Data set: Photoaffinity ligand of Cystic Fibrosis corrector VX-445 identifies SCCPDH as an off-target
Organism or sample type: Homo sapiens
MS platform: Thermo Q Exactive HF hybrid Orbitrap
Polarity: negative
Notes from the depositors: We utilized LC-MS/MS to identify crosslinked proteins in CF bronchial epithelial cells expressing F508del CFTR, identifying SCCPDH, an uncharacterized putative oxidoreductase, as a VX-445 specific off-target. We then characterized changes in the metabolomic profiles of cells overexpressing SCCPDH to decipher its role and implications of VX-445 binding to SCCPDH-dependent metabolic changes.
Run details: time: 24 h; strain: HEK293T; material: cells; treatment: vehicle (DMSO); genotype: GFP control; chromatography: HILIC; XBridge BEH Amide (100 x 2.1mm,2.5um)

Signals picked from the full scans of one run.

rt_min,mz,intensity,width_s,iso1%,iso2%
3.99,419.032,2.9e4,18,-,-
3.99,191.013,2.6e4,16,-,-
3.99,230.989,2.2e4,5,-,-
3.99,92.996,1.5e5,18,-,-
3.99,106.041,9.8e4,1,-,-
3.99,241.010,7.4e4,18,-,-
3.99,144.041,5.6e4,18,-,-
3.99,152.996,5.2e4,21,-,-
3.99,223.020,3.5e4,16,-,-
3.99,286.996,3.2e4,20,-,-
3.99,188.092,2.9e4,7,-,-
3.99,109.040,2.8e4,32,-,-
3.99,233.004,2.8e4,21,-,-
3.99,174.998,2.6e4,13,-,-
3.99,83.025,2.3e4,16,-,-
3.99,262.130,4.2e4,7,-,-
3.99,255.026,2.9e4,17,-,-
3.99,132.990,2.6e4,18,-,-
3.99,222.983,2.2e4,16,-,-
4.00,219.068,3.6e4,9,-,-
4.00,145.008,2.2e4,16,-,-
4.00,94.995,8.6e4,18,-,-
4.00,73.029,3.6e4,7,-,-
4.01,258.060,2.5e4,4,-,-
4.01,144.102,4.8e4,7,-,-
4.01,369.035,2.7e4,16,-,-
4.01,140.985,2.6e4,21,-,-
4.01,102.056,2.4e4,4,-,-
4.01,141.016,2.3e4,10,-,-
4.02,214.033,4.7e4,5,-,-
4.02,281.136,2.3e4,14,-,-
4.02,130.992,6.0e4,21,-,-
4.02,145.050,4.3e4,15,-,-
4.02,231.023,2.5e4,6,-,-
4.03,213.148,2.0e5,14,12,-
4.03,269.006,2.5e4,18,-,-
4.03,230.988,2.2e4,2,-,-
4.03,235.926,6.0e4,55,-,-
4.03,95.025,2.3e4,25,-,-
4.04,107.025,4.9e4,20,-,-
4.04,254.990,2.5e4,18,-,-
4.04,84.009,2.3e4,20,-,-
4.04,271.001,2.2e4,19,-,-
4.05,337.029,3.6e4,18,-,-
4.05,235.000,2.7e4,20,-,-
4.05,212.998,2.3e4,5,-,-
4.06,146.938,6.9e4,30,-,-
4.06,160.841,6.0e4,12,-,-
4.06,128.996,3.4e4,8,-,-
4.06,221.004,2.4e4,16,-,-
4.06,273.017,5.9e4,18,-,-
4.07,164.835,2.3e4,14,-,-
4.08,162.838,6.2e4,12,-,-
4.08,102.957,2.5e4,19,-,-
4.09,146.965,6.2e4,6,-,-
4.09,307.002,2.6e4,47,-,-
4.12,165.076,2.6e4,4,-,-
4.16,106.041,5.2e4,1,-,-
4.16,383.075,2.9e4,8,-,-
4.16,340.052,3.1e4,8,-,-
4.17,189.040,4.7e4,6,-,-
4.20,334.058,9.9e4,8,17,-
4.20,633.101,5.7e4,7,-,-
4.20,566.117,4.0e4,7,-,-
4.20,361.094,3.8e4,8,-,-
4.20,385.055,3.9e4,8,-,-
4.20,407.037,5.1e4,9,-,-
4.20,416.992,3.0e4,8,-,-
4.20,859.166,2.3e4,6,43,-
4.21,339.049,2.0e5,9,-,-
4.21,565.113,1.7e5,7,-,-
4.21,542.134,2.8e4,6,-,-
4.22,815.202,4.1e4,6,-,-
4.24,432.130,3.8e4,3,22,-
4.24,837.184,3.7e4,6,-,-
4.24,160.061,1.6e5,7,-,-
4.25,162.838,2.1e5,1,-,-
4.26,187.860,4.0e4,2,-,-
4.26,189.858,3.0e4,2,-,-
4.26,431.903,2.8e4,1,-,-
4.26,433.900,2.7e4,2,-,-
4.27,315.833,6.1e4,2,-,-
4.27,317.830,4.1e4,2,-,-
4.27,623.072,3.2e4,3,-,-
4.27,261.088,2.4e4,8,-,-
4.27,329.020,8.1e4,4,12,31
4.28,164.838,6.8e4,1,-,-
4.28,601.090,4.4e4,5,-,-
4.28,386.979,2.4e4,5,-,-
4.28,123.901,2.3e4,18,-,-
4.28,104.025,2.3e4,23,-,-
4.28,196.811,1.6e5,2,-,-
4.28,134.894,7.3e4,1,-,-
4.28,364.997,3.2e4,3,-,-
4.29,92.928,2.2e5,2,-,-
4.29,94.925,1.3e5,2,-,-
4.29,213.889,6.7e4,3,-,-
4.29,215.886,4.8e4,4,-,-
4.29,197.801,2.6e4,3,-,-
4.29,195.805,5.2e4,4,-,-
4.29,183.834,5.0e4,2,-,-
4.29,106.040,4.6e4,1,-,-
4.29,195.802,2.5e4,4,-,-
4.29,369.038,2.3e4,5,-,-
4.30,195.815,6.7e4,5,-,-
4.30,197.800,3.8e4,2,-,-
4.30,366.994,2.4e4,4,-,-
4.30,579.108,2.1e5,4,23,34
4.30,215.868,5.7e4,4,-,-
4.30,217.865,4.2e4,4,-,-
4.30,129.866,3.3e4,3,-,-
4.30,203.844,3.0e4,3,-,-
4.30,123.877,2.2e4,3,-,-
4.31,179.840,1.8e5,3,-,-
4.31,181.837,1.7e5,3,-,-
4.31,161.849,6.2e4,3,-,-
4.31,163.846,4.7e4,5,-,-
4.31,303.050,2.5e4,5,-,-
4.31,401.068,2.3e4,4,-,-
4.31,256.994,2.5e4,3,-,-
4.31,270.065,1.9e5,13,22,-
4.31,280.070,3.4e4,2,-,-
4.31,168.077,3.3e4,3,-,-
4.31,149.045,2.9e4,6,-,-
4.32,134.894,1.9e5,2,-,-
4.32,197.811,1.8e5,1,-,-
4.32,267.074,6.9e4,13,-,-
4.32,306.041,6.8e4,4,-,-
4.32,139.019,1.3e5,5,-,-
4.32,197.802,9.6e4,4,-,-
4.32,197.038,3.7e4,3,-,-
4.32,162.833,3.2e4,8,-,-
4.33,199.810,4.9e4,5,-,-
4.33,387.079,3.3e4,6,-,-
4.34,195.805,8.3e4,6,-,-
4.34,201.040,4.7e4,5,-,-
4.34,298.996,2.4e4,4,-,-
4.34,384.994,2.2e4,6,-,-
4.35,197.802,7.7e4,3,-,-
4.35,199.799,3.9e4,3,-,-
4.35,331.022,3.0e4,12,-,-
4.35,134.865,1.1e5,11,-,-
4.35,195.861,2.2e4,16,-,-
4.35,285.000,5.4e4,12,-,-
4.35,257.826,4.1e4,3,-,-
4.35,259.823,3.2e4,8,-,-
4.35,197.757,2.7e4,16,-,-
4.35,449.006,2.7e4,3,-,-
4.36,229.134,4.9e4,5,-,-
4.36,417.000,2.6e4,3,-,-
4.36,389.006,2.5e4,4,-,-
4.36,223.900,4.4e4,15,-,-
4.37,351.102,7.5e4,6,-,-
4.37,90.010,4.3e4,11,-,-
4.37,134.864,1.7e5,11,-,-
4.37,168.831,1.6e5,4,-,-
4.37,136.862,8.4e4,5,-,-
4.37,102.056,4.8e4,5,-,-
4.37,413.025,3.0e4,4,-,-
4.37,513.018,2.5e4,3,-,-
4.37,437.023,2.3e4,3,-,-
4.37,232.932,2.2e4,3,-,-
4.38,308.116,7.5e4,6,-,-
4.38,226.048,5.2e4,2,-,-
4.38,381.019,3.5e4,5,-,-
4.38,302.991,3.4e4,7,-,-
4.38,110.024,2.2e4,3,-,-
4.38,190.993,2.2e4,2,-,-
4.38,162.835,3.8e4,1,-,-
4.38,117.018,2.4e4,9,-,-
4.38,286.912,3.9e4,7,-,-
4.38,167.836,3.2e4,5,-,-
4.38,177.902,2.6e4,6,-,-
4.39,155.865,1.9e5,4,-,-
4.39,162.834,4.8e4,2,-,-
4.39,210.930,4.5e4,5,-,-
4.39,445.032,2.9e4,7,-,-
4.39,195.806,7.2e4,10,-,-
4.39,213.879,3.7e4,9,-,-
4.39,202.997,3.7e4,11,-,-
4.39,192.989,2.9e4,9,-,-
4.39,289.012,2.5e4,5,-,-
4.39,301.011,2.4e4,4,-,-
4.40,221.903,1.1e5,16,-,-
4.40,135.894,5.3e4,5,-,-
4.40,299.016,3.9e4,7,-,-
4.40,299.820,3.4e4,3,-,-
4.40,156.865,3.3e4,8,-,-
4.40,307.002,3.0e4,2,-,-
4.40,151.873,2.6e4,4,-,-
4.40,185.006,2.6e4,8,-,-
4.40,128.034,2.6e4,9,-,-
4.40,415.021,2.2e4,7,-,-
4.40,256.822,2.1e5,12,-,-
4.40,136.862,8.5e4,7,-,-
4.40,154.868,5.0e4,10,-,-
4.40,252.994,5.0e4,6,-,-
4.40,317.006,4.9e4,13,-,-
4.40,299.866,4.9e4,9,-,-
4.40,399.010,3.5e4,16,-,-
4.40,487.020,2.7e4,2,-,-
4.40,321.018,2.5e4,3,-,-
4.41,197.860,2.7e4,16,-,-
4.41,174.828,2.4e4,6,-,-
4.41,236.929,2.3e4,3,-,-
4.41,99.926,2.2e4,8,-,-
4.41,163.839,2.2e5,12,-,-
4.41,260.816,7.5e4,12,-,-
4.41,168.836,5.1e4,7,-,-
4.41,335.796,4.4e4,7,-,-
4.41,302.710,3.7e4,4,-,-
4.41,333.800,3.7e4,6,-,-
4.41,172.957,3.6e4,6,-,-
4.41,283.817,3.0e4,10,-,-
4.41,194.905,2.6e4,7,-,-
4.41,185.038,2.6e4,11,-,-
4.41,249.019,2.5e4,9,-,-
4.41,153.000,2.2e4,6,-,-
4.42,221.842,2.1e5,12,-,-
4.42,136.891,1.2e5,11,-,-
4.42,524.300,9.5e4,6,34,-
4.42,187.072,7.9e4,3,-,-
4.42,177.912,4.4e4,15,-,-
4.42,174.946,4.2e4,5,-,-
4.42,297.823,3.7e4,4,-,-
4.42,136.861,3.3e4,8,-,-
4.42,353.004,3.2e4,2,-,-
4.42,180.859,2.9e4,9,-,-
4.42,220.987,4.7e4,10,-,-
4.42,367.003,4.7e4,7,-,-
4.42,160.845,4.6e4,3,-,-
4.42,223.839,4.4e4,12,-,-
4.42,172.829,4.3e4,9,-,-
4.42,197.800,3.8e4,2,-,-
4.42,288.908,2.7e4,8,-,-
4.42,338.686,5.9e4,9,-,-
4.42,202.802,4.9e4,3,-,-
4.42,160.837,4.3e4,2,-,-
4.42,188.981,2.7e4,13,-,-
4.42,142.972,2.3e4,9,-,-
4.42,202.993,2.2e4,10,-,-
4.42,146.938,2.2e4,3,-,-
4.42,217.013,2.1e4,6,-,-
4.43,342.680,8.4e4,9,-,-
4.43,191.816,4.2e4,5,-,-
4.43,177.844,3.6e4,6,-,-
4.43,194.988,2.4e4,6,-,-
4.43,150.041,2.3e4,8,-,-
4.43,208.934,1.2e5,7,-,-
4.43,304.707,5.3e4,6,-,-
4.43,235.003,5.2e4,8,-,-
4.43,344.677,4.7e4,7,-,-
4.43,173.842,3.6e4,9,-,-
4.43,160.846,3.6e4,2,-,-
4.43,431.016,2.7e4,11,-,-
4.43,333.018,2.4e4,7,-,-
4.43,140.975,2.4e4,7,-,-
4.44,258.819,2.2e5,12,-,-
4.44,253.827,2.1e5,12,-,-
4.44,166.017,1.2e5,9,-,-
4.44,349.013,4.7e4,1,-,-
4.44,267.010,4.7e4,9,-,-
4.44,199.799,4.3e4,2,-,-
4.44,285.814,3.4e4,5,-,-
4.44,169.833,3.4e4,5,-,-
4.44,334.997,3.3e4,10,-,-
4.44,413.025,3.0e4,4,-,-
4.44,195.761,2.8e4,14,-,-
4.44,320.998,2.5e4,3,-,-
4.44,337.793,2.4e4,7,-,-
4.44,128.891,2.3e4,10,-,-
4.44,195.806,8.0e4,7,-,-
4.44,170.833,7.1e4,13,-,-
4.44,306.704,3.3e4,5,-,-
4.44,179.842,2.2e4,6,-,-
4.45,340.683,1.0e5,8,-,-
4.45,174.953,2.5e4,6,-,-
4.45,155.865,2.1e5,6,-,-
4.45,315.833,9.2e4,9,-,-
4.45,232.854,2.3e4,4,-,-
4.45,152.871,2.2e4,3,-,-
4.45,159.844,2.2e5,11,12,-
4.45,132.945,1.3e5,12,-,-
4.45,317.830,7.1e4,7,-,-
4.45,176.836,3.6e4,8,-,-
4.45,171.845,2.3e4,7,-,-
4.46,261.813,1.6e5,12,-,-
4.46,157.862,4.8e4,5,-,-
4.46,170.829,4.2e4,6,-,-
4.46,160.837,4.1e4,5,-,-
4.46,167.836,3.2e4,8,-,-
4.46,130.888,2.5e4,7,-,-
4.47,346.056,2.7e4,9,-,-
4.47,195.759,2.4e4,17,-,-
4.47,137.873,4.4e4,7,-,-
4.47,445.031,2.6e4,2,-,-
4.48,78.959,1.1e5,11,-,-
4.48,139.870,3.3e4,7,-,-
4.48,211.874,2.9e4,15,-,-
4.48,261.892,4.6e4,14,-,-
4.48,259.823,3.3e4,4,-,-
4.49,168.831,2.1e5,9,-,-
4.49,172.842,1.2e5,13,-,-
4.49,199.799,4.8e4,6,-,-
4.49,134.943,4.7e4,10,-,-
4.49,217.850,3.0e4,10,-,-
4.49,203.799,1.1e5,16,-,-
4.49,297.869,4.6e4,5,-,-
4.49,168.835,4.5e4,2,-,-
4.49,465.199,2.2e4,4,-,-
4.49,72.943,6.9e4,14,-,-
4.49,119.907,2.3e4,6,-,-
4.50,174.839,1.1e5,12,-,-
4.50,199.810,4.8e4,3,-,-
4.50,263.889,2.9e4,8,-,-
4.50,146.866,2.4e4,14,-,-
4.50,453.018,2.2e4,3,-,-
4.50,70.946,9.9e4,14,-,-
4.50,154.880,2.2e4,8,-,-
4.51,199.035,5.8e4,3,-,-
4.51,268.801,2.5e4,8,-,-
4.51,119.997,2.2e4,4,-,-
4.51,200.805,1.5e5,17,-,-
4.51,197.813,1.1e5,3,-,-
4.51,153.977,2.7e4,3,-,-
4.51,307.002,2.7e4,2,-,-
4.51,118.899,2.4e4,11,-,-
4.52,116.003,1.5e5,4,-,-
4.52,118.000,1.2e5,3,-,-
4.52,197.038,5.8e4,3,-,-
4.52,215.868,5.6e4,6,-,-
4.52,218.988,3.5e4,6,-,-
4.52,129.866,3.5e4,4,-,-
4.52,254.997,3.0e4,3,-,-
4.52,108.901,2.2e4,3,-,-
4.52,96.922,7.6e4,12,-,-
4.52,152.883,6.0e4,4,-,-
4.52,183.834,5.7e4,3,-,-
4.52,150.886,4.8e4,7,-,-
4.52,215.886,4.7e4,4,-,-
4.52,217.865,4.3e4,5,-,-
4.52,256.994,3.4e4,4,-,-
4.52,282.067,3.0e4,2,-,-
4.52,181.837,1.7e5,3,-,-
4.52,161.849,7.2e4,3,-,-
4.52,163.846,6.5e4,4,-,-
4.52,280.070,4.5e4,3,-,-
4.52,278.073,3.9e4,5,-,-
4.52,203.844,3.6e4,4,-,-
4.52,144.869,2.5e4,4,-,-
4.52,165.843,2.4e4,2,-,-
4.52,227.140,2.3e4,4,-,-
4.53,496.268,2.2e4,7,-,-
4.53,196.811,2.1e5,2,-,-
4.53,158.846,1.7e5,2,-,-
4.53,179.840,1.5e5,3,-,-
4.53,197.802,7.3e4,3,-,-
4.53,195.806,6.7e4,3,-,-
4.53,154.928,3.4e4,4,-,-
4.53,123.877,2.2e4,3,-,-
4.54,195.816,7.8e4,3,-,-
4.54,213.889,4.6e4,5,-,-
4.54,152.883,4.5e4,2,-,-
4.54,199.810,4.3e4,3,-,-
4.54,465.719,2.3e4,2,-,-
4.54,441.681,7.9e4,3,-,-
4.54,197.803,7.2e4,2,-,-
4.54,195.806,5.7e4,2,-,-
4.55,469.712,5.0e4,2,-,-
4.55,467.715,4.6e4,2,-,-
4.55,471.709,3.5e4,2,-,-
4.55,445.675,2.4e4,2,-,-
4.55,439.684,7.6e4,3,-,-
4.55,443.678,5.6e4,3,-,-
4.55,437.687,3.2e4,3,-,-
4.56,106.040,4.8e4,1,-,-
4.58,315.833,8.6e4,4,13,70
4.59,119.946,2.4e4,6,-,-
4.60,102.957,3.8e4,5,-,-
4.60,190.928,5.4e4,17,-,-
4.61,187.861,7.4e4,5,-,-
4.61,126.880,2.9e4,5,-,-
4.61,132.867,2.5e5,3,-,-
4.61,134.865,7.3e4,8,-,-
4.61,189.858,4.6e4,5,-,-
4.61,141.867,2.6e4,5,-,-
4.61,146.923,2.4e4,18,-,-
4.61,170.870,2.2e4,5,-,-
4.62,168.836,2.5e4,4,-,-
4.63,132.867,2.3e5,1,-,-
4.63,136.862,6.5e4,8,-,-
4.63,146.938,3.5e4,19,-,-
4.64,170.833,3.1e4,6,-,-
4.64,246.015,3.0e4,6,-,-
4.65,132.867,2.3e5,5,-,-
4.65,267.997,2.5e4,6,-,-
4.65,152.002,2.2e4,7,-,-
4.65,134.864,1.3e5,8,-,-
4.65,106.040,5.2e4,1,-,-
4.66,210.038,5.9e4,6,-,-
